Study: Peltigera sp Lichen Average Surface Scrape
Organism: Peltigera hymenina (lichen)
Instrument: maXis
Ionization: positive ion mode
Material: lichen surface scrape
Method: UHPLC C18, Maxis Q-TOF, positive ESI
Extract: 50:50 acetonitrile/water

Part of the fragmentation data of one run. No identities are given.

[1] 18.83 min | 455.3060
455.3118 1000
255.1337 262
213.0887 133
146.1140 118
453.3167 113
453.2091 109
452.2969 107
441.3682 102
245.1931 99
452.3378 97
256.1451 90
231.0560 88
329.1682 88
442.7503 88
226.9429 85
123.1095 83
432.7272 81
436.3700 81
136.1212 80
337.1313 80
357.0002 80
439.4063 80
273.1414 78
343.3136 76
367.2109 73
199.1358 69
310.2516 69
45.9832 68

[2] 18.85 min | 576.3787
576.3821 1000
173.0760 360
573.4028 205
573.3683 183
566.9152 149
574.4027 147
540.3403 142
240.1760 136
188.0701 131
129.9824 119
175.1438 114
451.3216 110
512.0317 110
227.1645 108
299.0583 108
405.2665 103
557.2513 103
529.3668 99
535.0145 99
574.4455 97
259.0879 95
374.2347 93
210.0956 91
376.8682 91
111.1180 88
174.0786 88
267.1690 88
278.9857 88

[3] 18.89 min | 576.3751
576.3815 1000
573.4794 70
573.3911 62
574.4022 53
573.3491 51
507.1424 45
573.4460 45
173.0798 44
289.1635 37
226.9473 37
271.9268 37
505.3097 37
566.9110 36
309.8729 35
476.3447 34
449.1682 34
511.8925 34
542.8467 32
557.0216 32
217.1168 32
560.4655 32
227.9453 31
261.1333 31
569.3020 31
504.5474 31
90.9795 30
201.1319 30
469.2817 29

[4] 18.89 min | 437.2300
437.2343 1000
357.3556 183
421.3545 160
358.3566 109
434.3203 101
101.0793 100
275.2717 100
149.0225 96
164.9220 89
157.1234 87
377.3255 87
383.3459 87
337.4089 85
222.1381 84
367.2826 84
435.1814 84
435.3799 84
183.1028 80
413.4218 77
105.0618 75
129.9825 75
371.1606 75
173.0804 73
422.3515 73
339.1660 71
394.9438 71
217.1031 68
319.0742 68

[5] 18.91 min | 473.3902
473.3943 1000
471.3265 373
471.2700 98
337.1355 74
346.0226 74
352.0166 53
419.3641 52
205.1179 51
288.1058 51
406.1464 51
129.9850 50
349.7200 50
397.6549 49
132.9816 48
415.2494 48
165.1628 47
206.1454 46
254.2229 45
266.9684 45
318.7834 45
449.3168 45
453.9103 45
455.3532 45
177.0857 44
200.9377 44
377.0790 43
115.0721 42
430.3339 42

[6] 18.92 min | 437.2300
437.2344 1000
435.3185 173
357.3541 161
371.1662 150
421.3510 134
143.8900 121
300.9726 106
133.9842 96
367.2772 96
276.1151 94
315.2291 94
367.1276 94
233.1437 92
419.3804 90
109.1029 86
413.4303 86
340.3261 83
151.1564 81
434.3275 75
435.2380 56

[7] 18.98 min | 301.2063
301.2099 1000
299.1370 66
283.1806 63
273.1565 56
146.0733 52
239.2401 47
269.2331 47
223.9847 44
259.1637 44
276.1185 43
55.0091 41
254.0771 40
101.9760 39
237.1144 37
261.8771 37
290.1670 35
71.0784 34
284.1836 34
299.2436 34
299.3589 34
107.0854 33
153.1278 33
255.0234 33
191.0935 32
263.1994 32
221.1371 31
271.0520 30

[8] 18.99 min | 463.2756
355.2267 1000
393.2150 1000
461.3278 831
356.2079 556
329.2520 500
137.8921 484
95.0471 395
379.7352 379
373.2404 371
445.3671 371
419.2461 363
393.2972 355
461.2718 355
207.1354 339
261.1298 339
286.2003 323
412.8520 323
163.1051 306
423.9868 306
241.1989 298
383.3391 298
310.1996 290
370.2386 290
399.2109 290
163.0644 282
289.3539 282
357.2292 218

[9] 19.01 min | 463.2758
463.2805 1000
355.2232 97
461.3526 35
393.2030 33
420.2646 25
273.1131 24
413.0654 24
280.1209 23
225.0906 23
303.6783 23
352.8380 22
161.0825 22
246.0821 22
415.9060 22
259.2036 21
356.2220 21
428.3453 21
131.0387 20
331.1500 20
332.7710 20
452.2572 20
461.4034 20
242.9697 19
244.9843 19
416.3323 19
461.3163 19
75.9289 19
165.0909 19

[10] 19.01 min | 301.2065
301.2085 1000
190.7768 84
186.0912 58
250.8004 58
281.0477 58
264.1716 57
284.1426 56
234.0803 55
286.8060 54
66.0669 53
113.9133 52
258.2527 52
172.1071 50
299.3513 49
235.1290 48
84.9619 47
219.9956 47
240.2318 46
276.1476 41
283.1571 41
201.1292 40
285.1736 40

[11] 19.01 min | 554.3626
554.3698 1000
301.2103 652
465.3315 178
173.0741 153
495.3409 111
302.2135 78
521.3541 75
510.3872 62
270.2777 55
466.3214 55
509.3966 54
551.6187 48
449.9617 43
496.3394 43
551.3591 43
61.9825 42
224.0735 42
481.2925 42
552.3427 42
455.2746 41
94.8684 40
157.1010 40
176.9848 39
408.3180 39
217.1025 38
265.9668 38
442.2561 38
487.3049 38

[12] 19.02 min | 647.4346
647.4410 1000
645.4877 247
335.1737 222
508.4940 127
391.1986 115
644.1769 113
158.8296 98
645.4363 98
631.4816 97
153.0856 95
263.1213 91
467.3867 91
559.3683 91
162.9115 89
200.0833 88
238.1325 88
293.2018 86
313.2139 84
377.3218 84
118.1215 82
287.1129 82
301.2094 81
307.2648 81
596.4209 81
605.4570 79
577.2750 77
645.5959 77
134.1153 75

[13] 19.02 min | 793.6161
408.3074 1000
250.1755 744
221.1723 495
266.1710 346
362.3078 198
301.2145 174
164.1017 164
409.3060 158
455.2844 153
789.5793 145
50.9917 139
790.5649 139
791.7049 135
249.1618 133
136.0734 129
455.3358 127
52.9632 125
369.1966 113
192.8193 111
267.1724 111
207.1493 109
335.2153 107
771.6971 105
150.0916 103
790.0620 103
598.4009 101
222.1785 99
335.3137 99

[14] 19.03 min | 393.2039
393.2071 1000
267.1767 58
250.1656 55
331.1772 51
145.0995 50
341.8618 41
226.0741 40
191.1562 38
216.1452 37
241.1612 36
121.0883 35
255.1467 35
68.0521 34
367.2068 34
391.3189 34
239.1430 33
375.2896 33
245.0745 32
249.1562 32
295.8729 32
325.8290 32
343.2543 32
159.1147 31
300.1196 31
147.1116 30
241.2168 30
305.2271 30
180.8262 29

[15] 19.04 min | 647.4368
647.4423 1000
508.4774 210
158.9598 200
335.1815 175
629.5778 142
256.7451 121
173.0839 115
571.4886 113
177.0112 111
524.7067 111
613.3673 107
205.0690 103
432.2053 103
184.9038 101
643.9158 101
278.1787 97
461.0612 97
576.8731 97
313.2765 93
545.3817 93
310.9143 91
336.1743 91
577.3729 91
627.4913 91
217.1048 89
644.9213 89
283.2575 86
528.3787 86

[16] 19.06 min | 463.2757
463.2800 1000
355.2209 122
461.3441 41
394.2191 34
120.8515 27
461.2823 27
281.0902 25
459.2113 25
178.0901 24
419.2316 24
384.7646 23
460.2014 22
309.1892 21
443.3940 21
343.1096 20
158.9599 20
178.1247 20
425.1164 20
455.4572 20
335.2435 19
363.2083 19
397.2482 19
403.2809 19
442.3636 19
395.7620 18
161.0896 18
354.0717 18
382.7761 18

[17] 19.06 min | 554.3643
554.3691 1000
465.3312 89
301.2168 83
510.3913 60
528.4140 46
529.4210 40
173.0757 40
551.6117 34
97.0440 33
122.0689 31
217.1407 30
154.1681 27
307.3581 27
270.2894 27
129.9844 26
511.3206 26
518.8632 26
521.3182 26
417.2412 25
550.3651 25
450.3109 25
144.0780 24
166.0892 24
230.0440 24
230.8598 24
319.0840 24
449.1417 24
461.3207 24

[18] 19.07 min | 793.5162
793.5279 1000
791.7236 128
791.5635 117
137.1188 98
455.2781 87
666.3952 84
790.5203 84
339.2531 82
789.8918 82
182.8952 79
226.9478 79
146.1207 78
141.1308 76
168.9693 76
331.1091 75
499.2133 75
337.1521 73
369.2050 73
307.1871 72
579.1877 72
294.9533 70
365.2671 70
389.0790 70
360.3123 68
539.4608 68
711.3674 68
301.0851 67
304.2673 67

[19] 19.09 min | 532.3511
532.3586 1000
515.2413 146
521.3678 94
422.9937 91
505.2593 91
530.4455 86
327.1339 81
530.3493 78
174.0785 71
463.2758 69
500.9362 69
521.8784 66
129.9835 65
529.3787 64
251.1719 62
487.3492 62
249.9149 60
250.1747 60
289.1427 60
498.4135 58
362.9241 57
465.3063 56
490.2931 56
446.3414 55
417.3310 53
510.6001 53
217.1057 52
229.0792 52

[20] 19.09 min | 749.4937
749.4999 1000
265.9565 145
173.0794 105
217.1047 104
747.9620 100
226.9464 91
383.2516 89
747.4845 76
423.1902 65
375.9575 57
746.5403 57
437.1925 55
650.2281 55
301.2050 54
715.4508 54
188.0590 53
226.1784 51
309.1895 51
425.2974 51
617.4792 51
742.3008 51
198.9471 50
546.2968 50
745.5811 50
616.4113 49
295.1026 48
274.9576 47
426.8956 47

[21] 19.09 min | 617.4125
217.1039 1000
173.0751 820
615.4062 805
129.9875 797
465.2916 759
615.5753 662
464.2816 602
531.4796 414
584.8734 414
261.1228 398
464.9920 391
591.5930 391
614.4882 376
298.2153 369
482.0995 361
551.4493 354
219.1281 346
614.4166 346
158.9652 338
327.2279 338
599.5004 338
467.8246 331
479.2631 331
507.5060 331
532.3472 331
554.3463 331
613.5486 331
613.8790 331

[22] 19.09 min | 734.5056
226.9446 1000
732.5812 1000
217.1056 770
474.3763 672
731.7319 639
219.2135 525
197.0790 467
456.3559 459
261.1287 443
396.2218 443
498.3775 443
587.5479 426
243.9288 402
261.0778 402
204.8891 393
251.1877 385
701.4493 385
730.8438 385
731.6016 385
333.2024 377
347.2923 377
206.0617 369
218.1055 369
673.3191 369
697.2911 369
401.2254 361
243.1367 352
623.4930 352

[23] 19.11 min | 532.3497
532.3516 1000
529.3696 198
515.2283 121
530.4807 108
505.2587 104
530.3672 102
487.3226 89
485.3092 87
521.3717 83
527.6562 78
449.3244 77
44.9391 71
466.3478 67
236.1372 65
265.0360 65
458.9824 65
490.3118 65
530.3113 64
199.8835 62
487.3854 61
305.1402 59
461.4076 59
511.4335 59
381.2134 58
385.2344 58
197.9662 56
504.2436 56
505.2274 56

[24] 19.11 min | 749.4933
749.5033 1000
158.9600 138
732.5816 122
265.9619 106
450.2615 88
362.9211 81
252.1575 74
305.1228 74
695.0974 72
206.0744 71
360.3398 71
173.0771 70
436.2368 68
415.2283 65
418.2635 65
637.7244 65
125.1406 64
537.3492 64
685.4860 64
289.1501 62
294.9428 62
475.3766 62
267.9733 61
441.4444 61
488.3965 61
566.8923 61
197.0962 59
249.1954 59

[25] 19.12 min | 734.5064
217.1043 1000
474.3815 620
158.9619 455
732.6401 348
239.1964 331
218.1049 321
243.9456 310
499.3838 305
194.1482 299
247.2074 294
153.0560 289
236.1584 289
141.1336 278
123.1139 273
510.3538 273
465.2462 262
302.2198 257
291.0518 251
359.2147 251
669.9265 251
731.5957 251
147.1165 246
226.9488 246
716.4965 246
120.9873 241
460.3863 241
664.4686 235
353.2755 230

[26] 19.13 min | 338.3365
338.3394 1000
321.3124 340
212.1950 130
126.1355 86
303.3074 84
304.3164 83
226.2243 74
211.2281 72
95.0894 69
105.0658 68
322.3172 66
150.1396 65
157.1343 65
181.1527 63
273.1193 62
109.1005 61
143.1242 61
200.9737 61
240.2682 60
244.2119 60
153.1273 58
93.0701 57
177.1726 57
281.2823 57
290.2235 57
167.1454 56
254.2520 56
261.2614 56

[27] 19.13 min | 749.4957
749.4991 1000
301.1373 155
747.5451 150
265.9639 111
747.4969 100
698.9061 98
137.1353 92
206.0676 92
576.4042 92
661.3603 92
704.8752 90
474.3654 86
123.0717 85
747.6128 85
131.0853 83
359.9880 83
732.5388 83
324.1925 81
541.3726 81
591.1046 81
217.1088 79
270.2684 79
439.2720 79
498.3206 79
235.1256 76
551.3563 74
261.1552 71
331.2292 71

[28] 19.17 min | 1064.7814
577.3809 1000
578.3885 454
577.2465 104
90.9783 103
1064.7727 94
799.5656 73
527.4036 70
566.8862 65
581.3168 64
495.6756 59
579.3857 58
526.2341 56
153.1025 55
165.1160 55
204.0551 55
583.2859 55
881.6396 55
566.2988 54
693.3600 54
1050.4612 54
217.0939 52
579.4764 51
401.3029 49
958.3591 49
273.7345 48
306.8665 48
523.3206 48
576.4036 48

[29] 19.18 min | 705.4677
705.4698 1000
703.5175 147
703.2183 138
226.9444 119
430.9058 112
496.8269 101
702.4724 95
261.1284 82
137.1278 81
173.0789 81
372.1031 81
146.1155 78
217.1004 78
685.6596 78
317.2478 76
401.3039 76
437.2328 76
305.1804 73
361.2225 73
133.1000 70
446.3582 70
356.0399 68
362.9181 68
403.3279 68
479.3495 68
615.4659 68
190.1577 67
428.4130 67

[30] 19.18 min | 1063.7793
577.3799 1000
578.3823 688
579.3975 141
579.2803 133
387.1223 117
573.3096 101
580.3347 76
90.9741 73
580.2949 67
578.0277 60
603.3546 60
576.2968 59
261.1265 58
577.1285 57
409.3810 56
573.2133 56
575.8239 56
574.4444 54
575.3847 53
1060.7100 53
360.3039 52
533.3609 52
434.2538 51
437.3077 51
509.3820 51
527.2924 51
455.2693 50
583.8804 50

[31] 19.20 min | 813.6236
327.2248 1000
813.6256 228
328.2254 216
329.2337 47
811.7084 47
326.9466 46
811.6349 39
750.5387 38
330.2493 31
809.5179 31

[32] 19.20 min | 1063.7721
577.3809 1000
578.3862 287
579.3805 138
579.3079 137
1063.7838 91
291.1598 85
303.2718 65
617.3108 60
90.9755 51
387.1049 49
576.9866 49
305.1499 47
532.9947 47
437.1882 46
529.3347 46
606.2245 46
527.4057 44
576.3461 44
733.6172 44
408.3451 43
449.1799 43
819.3903 43
395.2278 42
409.3713 42
463.1802 42
464.3268 42
528.9359 42
581.2974 42

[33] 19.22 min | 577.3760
577.3821 1000
574.3976 116
573.4000 90
527.4103 83
575.4025 72
574.6107 64
575.3433 61
90.9766 60
498.1801 60
205.0863 59
553.2384 57
521.6031 55
570.3770 55
443.3081 54
133.1056 53
292.7322 53
519.3962 53
527.0950 53
574.2720 53
575.8757 53
146.1118 52
426.2272 51
494.4067 51
536.9838 49
300.1099 48
399.2997 48
477.4280 48
508.3737 48

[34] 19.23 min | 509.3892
449.3712 1000
465.3426 915
466.3299 628
507.3905 620
465.2784 612
467.3945 543
276.1415 488
437.3732 465
259.2393 450
135.1224 434
245.0408 434
441.3032 411
342.2565 403
371.4342 395
339.1228 380
232.2329 372
476.2893 365
372.1826 357
466.9659 357
271.2380 349
355.9748 349
137.1288 341
368.1732 341
419.3355 341
459.4012 341
307.8936 333
137.1008 326
240.1921 326

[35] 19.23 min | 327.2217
327.2243 1000
261.1251 180
189.0847 100
301.7430 84
266.2887 78
325.1547 78
309.2286 61
325.2709 55

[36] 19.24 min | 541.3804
541.3828 1000
481.3607 203
539.4046 189
441.2880 181
510.3705 161
374.9485 133
442.2942 116
111.0449 110
482.3768 104
293.2535 94
527.4515 92
369.0100 90
463.2144 90
145.0191 88
146.1142 86
349.8317 86
510.8495 84
382.3886 82
475.3298 82
239.0706 80
476.3849 80
492.2405 80
499.3539 80
539.3631 80
233.0161 78
278.2391 78
308.1556 78
413.2806 78

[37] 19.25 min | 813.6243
327.2253 1000
813.6320 266
328.2322 185
329.2357 98
749.5316 76
809.4640 61
149.9449 55
349.1949 53
534.3204 53
219.0049 52
147.8174 51
260.2876 49
327.1480 49
324.8851 48
261.1306 47
809.5453 47
263.1730 46
673.5532 46
421.2772 45
429.3305 45
748.5294 45
387.1237 44
431.3578 44
326.8730 43
535.3883 42
544.5225 42
283.0202 41
187.9285 40

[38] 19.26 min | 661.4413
661.4474 1000
217.1056 310
173.0746 259
659.4406 145
657.4232 126
658.5135 122
659.4849 110
56.0592 107
659.3994 103
418.7197 98
572.8649 95
282.9195 91
510.8802 91
658.4486 90
172.9803 88
333.1851 86
178.8751 84
218.1050 84
467.3696 84
585.4574 81
377.2253 79
641.4036 78
647.4261 74
387.2295 72
542.4577 72
174.9413 71
311.1251 71
657.7731 71

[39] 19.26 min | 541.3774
541.3851 1000
539.3505 270
481.3711 222
510.3256 117
199.1245 95
496.2886 94
538.3694 89
482.3778 86
511.3347 84
510.9837 83
539.4475 83
441.2969 81
174.0842 80
217.1121 78
336.9223 78
442.2772 78
243.0908 76
135.0806 73
479.3658 70
510.9297 70
119.0861 69
208.0699 67
366.2770 67
445.0189 67
538.3352 67
223.1298 66
484.3628 66
375.2448 62

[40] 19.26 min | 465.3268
465.3322 1000
463.2782 205
191.1764 186
217.1950 159
409.3837 125
149.1319 114
203.1784 84
163.1490 74
419.2860 70
135.0528 62
243.2336 61
81.9726 57
109.1027 57
420.3079 57
128.9951 56
442.3944 55
313.2950 52
165.1676 51
205.1906 51
431.4198 51
98.9278 49
133.0985 47
135.1106 47
161.0902 47
446.2668 47
455.1996 47
147.0779 46
233.2315 46

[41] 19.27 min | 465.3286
465.3318 1000
409.3869 188
109.0995 134
133.0950 123
191.1780 115
463.2846 108
203.1769 106
177.1625 86
217.1940 85
229.1935 73
463.3255 65
463.3724 61
390.7612 55
147.1127 54
123.1191 51
242.1600 51
179.1009 49
427.3231 46
175.1383 45
245.1799 45
245.2298 45
171.1132 44
231.2091 44
407.3120 44
463.4993 44
118.0260 42
119.0857 42
219.2134 42

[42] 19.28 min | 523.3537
523.3576 1000
261.1272 140
521.3325 96
483.3463 95
509.3607 93
211.0899 92
479.3534 92
409.2303 72
337.2143 64
184.0761 62
365.9331 62
479.2759 62
520.5057 61
203.1775 60
196.0520 54
191.1806 53
485.0142 53
212.1109 52
396.0591 52
452.3448 52
484.3218 52
339.0516 51
435.1969 50
447.2392 50
488.8264 50
313.2799 48
465.3416 48
497.2142 46

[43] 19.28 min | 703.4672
703.4734 1000
217.1014 341
335.2125 193
391.2401 175
369.2650 158
392.2459 147
362.9196 114
701.4572 108
393.2518 107
444.7698 97
297.0923 89
159.0751 83
173.0772 79
445.2947 72
498.9131 71
126.0481 68
544.3350 66
477.2693 64
546.4918 64
548.3406 64
216.9238 62
219.0572 62
223.0908 62
389.3147 62
324.1884 61
686.5476 61
687.6693 61
136.0655 60

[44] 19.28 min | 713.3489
226.9502 1000
158.9627 284
711.6036 126
713.3490 94
146.8410 90
629.4357 88
578.3881 87
509.3682 81
711.4279 81
446.3747 78
71.9752 73
710.5874 73
377.3130 72
642.4136 72
161.1351 70
229.1092 70
225.1258 69
401.2810 69
477.3737 67
537.5164 67
268.8530 66
591.4183 66
217.1818 64
372.1655 64
453.2596 63
710.6339 63
218.9276 61
223.1175 61

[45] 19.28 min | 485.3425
485.3452 1000
483.3490 174
483.3042 138
409.3350 136
385.2373 135
441.2899 116
482.2915 102
373.2914 100
263.1690 97
151.9741 95
343.1429 95
442.3021 89
130.1570 87
420.3083 87
362.2152 85
476.3783 85
217.1056 83
382.2195 81
467.8028 80
189.1084 78
482.3771 78
445.3115 74
451.3040 72
465.4382 70
193.1533 68
358.0039 68
465.3308 68
119.0836 66

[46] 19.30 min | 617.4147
617.4188 1000
173.0772 436
615.4836 222
217.1039 217
465.3273 143
129.9854 140
614.4643 112
66.9823 109
218.1127 105
388.8554 95
263.2480 93
578.6754 93
70.0615 90
213.2139 88
411.6861 88
547.3508 83
615.3817 81
225.0811 79
280.1772 78
205.0970 76
400.3128 76
523.2977 74
269.2579 72
339.2569 72
481.2475 72
569.4526 72
179.0237 71
231.1382 71

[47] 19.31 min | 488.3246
488.3291 1000
486.3523 216
447.2836 133
485.3546 112
485.3119 97
422.2324 95
279.1483 93
173.0777 90
486.2903 90
166.0893 88
262.0466 88
485.1107 86
458.2992 83
335.2180 79
410.3625 78
423.9929 78
151.8245 76
215.1860 76
294.1493 76
422.9935 76
159.0424 74
158.9345 72
242.0578 72
266.9603 72
420.1003 72
448.2902 72
450.2899 72
472.3729 72

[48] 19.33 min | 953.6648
465.3337 1000
953.6758 479
466.3341 409
951.7975 86
527.4079 73
469.3214 62
469.9185 59
463.3470 58
951.6978 58
951.7295 57
527.3668 55
510.3854 52
265.9600 50
413.3403 48
223.0142 47
467.4004 46
467.3393 45
509.3633 44
464.3606 44
659.5399 44
309.7362 40
402.9302 40
523.3625 40
197.9722 38
791.6343 38
951.8452 38
951.0425 35
415.9626 35

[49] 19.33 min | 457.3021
455.2794 1000
439.3710 157
423.4489 142
393.2079 137
358.2043 131
423.7889 127
203.1070 118
249.7957 114
349.1834 112
173.0813 109
255.2229 105
161.1254 94
201.1488 94
181.1154 92
312.9742 92
424.3832 92
147.1140 90
191.1755 90
205.1630 90
304.0736 90
341.2549 90
206.1992 88
243.1744 88
273.1425 88
273.2182 88
435.0817 88
219.1638 86
330.0460 86

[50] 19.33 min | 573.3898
573.3976 1000
571.3835 87
130.1573 85
571.4338 81
509.3742 80
129.9938 72
571.2941 62
571.0699 60
135.0018 57
377.0201 57
560.0555 56
159.1131 53
194.9837 52
467.3907 52
555.3083 52
566.1525 52
552.9656 51
570.3514 51
151.1585 50
367.1305 50
174.0788 49
527.3790 49
119.0838 48
138.0670 48
328.2297 47
367.0389 47
493.2777 47
570.3180 47

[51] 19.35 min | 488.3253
485.3464 1000
486.3540 852
451.3147 630
462.9275 555
472.4072 482
96.1290 454
303.2593 454
421.9073 454
452.8085 435
148.1276 407
431.2262 407
472.3578 398
226.9521 389
467.3446 389
354.9729 380
301.1695 370
362.9294 370
398.2545 370
405.0756 361
477.3412 361
405.2559 352
458.4036 352
428.2885 343
453.8001 343
202.1584 333
485.2357 333
441.3694 296
